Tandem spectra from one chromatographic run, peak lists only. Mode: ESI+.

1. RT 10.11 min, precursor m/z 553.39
dominant (over 50%): 550.63	551.64. major (15 to 50%): 200.95	254.29	298.91	313.18	330.89	415.06	464.51	553.30.

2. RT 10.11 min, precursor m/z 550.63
dominant (over 50%): 550.63. major (15 to 50%): 138.07	158.96	276.93	313.18	319.25	401.28	516.29. minor (4 to 15%): 223.10	314.19.

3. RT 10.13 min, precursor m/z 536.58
dominant (over 50%): 536.58. major (15 to 50%): 129.99	197.97	265.97. minor (4 to 15%): 200.96	256.27	264.96	301.15	497.29	536.41.

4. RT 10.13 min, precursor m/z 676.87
dominant (over 50%): 265.96	336.93	404.92. major (15 to 50%): 184.07	201.96	226.95	438.29	472.90	540.89	629.27.

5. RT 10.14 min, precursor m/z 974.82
dominant (over 50%): 226.95. major (15 to 50%): 158.96	362.93	364.93	430.91	498.90	660.84	702.86	759.80	972.54.

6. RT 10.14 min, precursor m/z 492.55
dominant (over 50%): 492.55. major (15 to 50%): 135.00	151.02	158.96	201.96	222.91	240.92	241.18	242.28	308.91.

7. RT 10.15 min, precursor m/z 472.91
dominant (over 50%): 200.95. major (15 to 50%): 129.99	135.01	172.12	197.97	269.10	280.93	299.14	427.31	471.37.

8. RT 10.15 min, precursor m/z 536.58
dominant (over 50%): 536.59. major (15 to 50%): 158.96	207.11	377.20	460.82	497.28	533.37	534.38. minor (4 to 15%): 129.99	200.95.

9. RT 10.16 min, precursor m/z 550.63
dominant (over 50%): 550.63. major (15 to 50%): 145.02	200.95	226.25	253.22	271.12	313.18	368.87	481.81	550.36.

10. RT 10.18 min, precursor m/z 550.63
dominant (over 50%): 208.95	550.63. major (15 to 50%): 158.96	263.20	291.20	330.89	417.22	500.85	504.36	550.55.

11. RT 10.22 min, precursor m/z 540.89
dominant (over 50%): 135.00	200.95	201.95. major (15 to 50%): 129.98	226.95	251.26	254.29	265.96	537.59	538.59.

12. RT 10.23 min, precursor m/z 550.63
dominant (over 50%): 550.63. major (15 to 50%): 195.03	200.95	226.96	366.91	414.14	431.84	465.52	547.84	548.43.

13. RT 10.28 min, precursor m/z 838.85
dominant (over 50%): 226.96	362.93	430.92. major (15 to 50%): 158.96	184.08	431.92	498.90	566.90	651.55	704.47.

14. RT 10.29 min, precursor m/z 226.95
dominant (over 50%): 184.21	214.14. major (15 to 50%): 114.13	157.09	161.12	168.08	182.09	196.11	200.14	210.12.

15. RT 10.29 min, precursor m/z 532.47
dominant (over 50%): 532.47. major (15 to 50%): 135.00	175.04	176.07	200.96	244.99	331.18	339.84	458.27	532.39.

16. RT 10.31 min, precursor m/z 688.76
dominant (over 50%): 150.13	184.07	226.96	242.02	430.92	566.89	580.21	636.78	668.72	669.74.

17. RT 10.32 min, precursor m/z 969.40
dominant (over 50%): 226.96	430.92	490.98	576.11	669.23	676.75	703.45	704.46	910.77	951.73.

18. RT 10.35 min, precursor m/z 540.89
dominant (over 50%): 200.95. major (15 to 50%): 129.99	135.00	140.96	158.96	262.25	263.26	270.99	310.17	337.19.

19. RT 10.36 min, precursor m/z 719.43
dominant (over 50%): 719.43. major (15 to 50%): 226.95. minor (4 to 15%): 184.08	254.16	348.90	378.92	379.91	398.88	647.55	649.56.

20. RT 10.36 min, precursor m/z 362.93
dominant (over 50%): 158.96	363.25. major (15 to 50%): 90.97	111.09	123.12	159.97	226.95	230.06	231.06	343.09.

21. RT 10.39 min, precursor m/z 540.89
dominant (over 50%): 200.95. major (15 to 50%): 90.98	135.00	158.97	226.96	291.23	474.30	537.61	538.59	540.90.

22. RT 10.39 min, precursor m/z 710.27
dominant (over 50%): 667.25	668.25	669.25. major (15 to 50%): 158.96	200.95	226.95	412.84	480.84	653.23	710.27.

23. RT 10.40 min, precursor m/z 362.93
dominant (over 50%): 158.97	226.95	363.25. major (15 to 50%): 232.07	234.17	240.06	292.19	300.91	341.13	344.24.

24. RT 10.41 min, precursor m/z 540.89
dominant (over 50%): 200.95. major (15 to 50%): 122.06	129.99	195.10	202.99	226.95	249.13	313.17	506.30	538.58.

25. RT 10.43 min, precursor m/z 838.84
dominant (over 50%): 226.95	430.92. major (15 to 50%): 158.96	184.08	294.94	362.93	498.90	629.28	768.58. minor (4 to 15%): 363.93.

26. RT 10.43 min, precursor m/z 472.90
dominant (over 50%): 91.98	129.99	173.08	200.96	201.95	204.07	226.95	255.12	339.15	471.32.

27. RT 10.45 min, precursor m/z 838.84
dominant (over 50%): 226.95	362.93	430.91. major (15 to 50%): 158.96	294.94	498.90	586.14. minor (4 to 15%): 218.92	568.91	652.56.

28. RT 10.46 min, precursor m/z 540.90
dominant (over 50%): 200.95	336.93. major (15 to 50%): 150.12	226.95	265.97	268.97	270.98	276.16	283.33	541.12.

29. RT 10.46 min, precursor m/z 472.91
dominant (over 50%): 135.00	200.95. major (15 to 50%): 49.13	190.93	197.98	241.96	249.17	373.26	405.17	470.23.

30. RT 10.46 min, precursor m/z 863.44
dominant (over 50%): 226.95	863.45. major (15 to 50%): 91.06	184.08	391.21	591.33	625.88	641.82	667.87	842.61.

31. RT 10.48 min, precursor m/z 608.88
dominant (over 50%): 200.95. major (15 to 50%): 158.96. minor (4 to 15%): 99.08	226.95	239.96	270.99	336.92	337.91	404.91	407.13.

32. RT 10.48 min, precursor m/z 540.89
dominant (over 50%): 200.96	541.12. major (15 to 50%): 135.00	349.09	457.16	538.59. minor (4 to 15%): 226.87	390.84	398.90	458.83.

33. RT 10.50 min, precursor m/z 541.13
dominant (over 50%): 200.95	541.12. major (15 to 50%): 135.01	270.98. minor (4 to 15%): 127.02	129.98	161.06	226.95	245.16	539.26.

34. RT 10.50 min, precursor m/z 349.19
dominant (over 50%): 349.18. major (15 to 50%): 228.04	259.19	305.20	335.14	337.19	349.35. minor (4 to 15%): 305.14.

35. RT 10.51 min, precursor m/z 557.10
dominant (over 50%): 151.08	216.93	218.92	226.95	230.93	237.23	257.01	285.94	554.39	557.11.

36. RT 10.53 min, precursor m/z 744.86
dominant (over 50%): 184.07	226.96	265.97	336.93	404.92. major (15 to 50%): 135.00	200.95	270.99	362.93	401.95.

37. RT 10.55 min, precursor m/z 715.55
dominant (over 50%): 647.56. major (15 to 50%): 226.95	336.93	648.57	649.56. minor (4 to 15%): 149.09	158.96	200.95	251.17	416.89.

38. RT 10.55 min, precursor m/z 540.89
dominant (over 50%): 200.95. major (15 to 50%): 129.99	135.00	136.01	226.95	270.97	272.04	538.56	540.86	541.12.

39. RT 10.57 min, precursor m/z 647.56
dominant (over 50%): 647.56. major (15 to 50%): 264.27. minor (4 to 15%): 226.95	265.97	327.17	336.91	400.88	498.29	645.50	647.50.

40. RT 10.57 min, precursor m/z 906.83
dominant (over 50%): 430.92. major (15 to 50%): 170.07	184.07	226.95	336.94	362.93	498.90	566.89	768.61	904.64.

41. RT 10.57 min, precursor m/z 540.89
dominant (over 50%): 158.96	200.96. major (15 to 50%): 129.99	159.97	165.07	270.98	285.29	367.14	538.58	541.13.

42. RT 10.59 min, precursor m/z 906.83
dominant (over 50%): 430.92	498.90	566.90. major (15 to 50%): 158.97	226.96	283.11	294.94	362.93	451.87	704.82.

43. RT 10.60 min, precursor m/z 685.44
dominant (over 50%): 685.44. major (15 to 50%): 150.12	151.08	226.95	232.93	329.16	434.89	469.29	537.33	685.67.

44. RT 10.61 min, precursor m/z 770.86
dominant (over 50%): 226.95	362.93	430.92. major (15 to 50%): 294.94. minor (4 to 15%): 150.13	252.10	431.91	432.94	498.90	563.83.

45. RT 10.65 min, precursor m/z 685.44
dominant (over 50%): 685.44. major (15 to 50%): 150.13	226.95	260.96	313.16	404.93	620.54	638.47	683.44	683.52.

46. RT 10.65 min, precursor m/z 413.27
dominant (over 50%): 150.13. major (15 to 50%): 116.06	140.96	162.94	212.16	229.08	231.09	231.13	371.19	413.33.

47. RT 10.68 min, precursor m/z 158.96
dominant (over 50%): 134.10	146.09. major (15 to 50%): 118.06	119.08	144.08	145.08.

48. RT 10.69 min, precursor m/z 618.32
dominant (over 50%): 521.22	523.23. major (15 to 50%): 158.97	213.02	277.97	298.92	315.06	333.07	522.23	616.54.

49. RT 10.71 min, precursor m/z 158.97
dominant (over 50%): 145.08	146.08. major (15 to 50%): 105.05	144.08	147.49	159.09	159.11. minor (4 to 15%): 132.07	156.68.

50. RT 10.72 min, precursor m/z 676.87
dominant (over 50%): 158.97	200.95. major (15 to 50%): 90.97	129.99	183.06	184.07	226.95	265.97	336.93	404.93.

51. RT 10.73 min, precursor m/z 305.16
dominant (over 50%): 212.24	305.16. major (15 to 50%): 91.05	129.99	131.05	134.10	182.10	287.16	293.57. minor (4 to 15%): 305.23.

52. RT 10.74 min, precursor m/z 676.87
dominant (over 50%): 200.95. major (15 to 50%): 158.96	226.95	265.96	268.95	270.98	309.00	336.93	404.92	546.96.

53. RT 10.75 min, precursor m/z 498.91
dominant (over 50%): 158.97	226.95. major (15 to 50%): 496.57. minor (4 to 15%): 90.98	116.05	293.15	371.16	495.56	497.35	499.28.

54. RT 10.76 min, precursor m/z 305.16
dominant (over 50%): 305.16. major (15 to 50%): 91.05	129.98	176.10	212.24	213.25	249.14	262.14	288.18	290.19.

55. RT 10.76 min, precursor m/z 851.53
dominant (over 50%): 158.97	226.95. major (15 to 50%): 379.93	647.56	692.81. minor (4 to 15%): 135.01	447.90	624.82	648.57	782.54.

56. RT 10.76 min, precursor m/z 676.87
dominant (over 50%): 200.95. major (15 to 50%): 129.99	265.97	269.96	272.99	336.94	340.91	362.92	407.07	430.92.

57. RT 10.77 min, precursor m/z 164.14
dominant (over 50%): 134.10	135.11. major (15 to 50%): 136.11	148.11. minor (4 to 15%): 121.09	132.09	133.08	146.08	149.12	164.15.

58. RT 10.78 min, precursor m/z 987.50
dominant (over 50%): 226.95	362.93. major (15 to 50%): 158.97	294.94. minor (4 to 15%): 228.95	362.25	395.93	430.92	497.27	647.57.

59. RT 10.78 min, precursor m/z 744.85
dominant (over 50%): 226.95	265.97	336.93. major (15 to 50%): 158.96	200.96	222.64	270.98	362.93	545.35	741.55.

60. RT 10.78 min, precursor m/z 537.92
dominant (over 50%): 129.99	200.95. major (15 to 50%): 197.98	226.95	254.29	282.32	394.21	492.55	494.51	537.61.

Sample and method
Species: Homo sapiens
MS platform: maXis
Preparation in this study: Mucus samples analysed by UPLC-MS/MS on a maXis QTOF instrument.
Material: sinus mucus
Project: CF sinusitis samples
MassIVE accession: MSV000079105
